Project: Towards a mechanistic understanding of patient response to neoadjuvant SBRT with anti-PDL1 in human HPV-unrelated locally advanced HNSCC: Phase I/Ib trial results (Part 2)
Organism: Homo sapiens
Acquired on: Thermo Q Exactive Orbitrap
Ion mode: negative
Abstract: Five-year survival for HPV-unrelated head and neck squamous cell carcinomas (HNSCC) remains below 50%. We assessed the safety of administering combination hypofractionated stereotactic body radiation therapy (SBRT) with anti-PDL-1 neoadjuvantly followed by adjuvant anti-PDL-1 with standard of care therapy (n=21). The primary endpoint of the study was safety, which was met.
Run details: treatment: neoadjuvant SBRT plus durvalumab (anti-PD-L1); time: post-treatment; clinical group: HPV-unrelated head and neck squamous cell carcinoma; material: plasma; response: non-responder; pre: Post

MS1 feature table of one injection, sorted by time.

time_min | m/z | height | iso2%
1.76 | 119.049 | 9.0e4 | -
1.76 | 80.963 | 8.4e4 | -
1.76 | 105.044 | 8.4e4 | -
1.76 | 271.155 | 8.0e4 | -
1.76 | 467.194 | 7.6e4 | -
1.76 | 497.133 | 7.6e4 | -
1.76 | 331.177 | 7.5e4 | -
1.76 | 201.025 | 7.4e4 | -
1.76 | 411.120 | 7.1e4 | -
1.76 | 117.017 | 6.8e4 | -
1.76 | 148.039 | 6.5e4 | -
1.76 | 456.083 | 6.1e4 | -
1.76 | 71.012 | 5.0e4 | -
1.76 | 135.055 | 4.8e4 | -
1.76 | 227.092 | 4.5e4 | -
1.76 | 597.208 | 4.5e4 | -
1.76 | 155.107 | 4.3e4 | -
1.76 | 165.055 | 3.7e4 | -
1.76 | 146.035 | 3.4e4 | -
1.76 | 217.144 | 3.3e4 | -
1.76 | 111.055 | 3.3e4 | -
1.76 | 94.028 | 3.1e4 | -
1.76 | 181.086 | 2.6e4 | -
1.76 | 92.032 | 2.5e4 | -
1.76 | 113.059 | 2.2e4 | -
1.76 | 119.060 | 2.1e4 | -
1.77 | 302.042 | 1.4e5 | -
1.77 | 75.007 | 9.9e4 | -
1.77 | 73.028 | 9.1e4 | -
1.77 | 217.017 | 8.9e4 | -
1.77 | 203.128 | 7.2e4 | -
1.77 | 381.027 | 6.6e4 | -
1.77 | 85.028 | 5.4e4 | -
1.77 | 192.114 | 5.3e4 | -
1.77 | 99.007 | 4.5e4 | -
1.77 | 455.086 | 4.3e4 | -
1.77 | 115.005 | 4.1e4 | -
1.77 | 294.812 | 3.6e4 | -
1.77 | 671.223 | 3.2e4 | -
1.77 | 283.119 | 3.0e4 | -
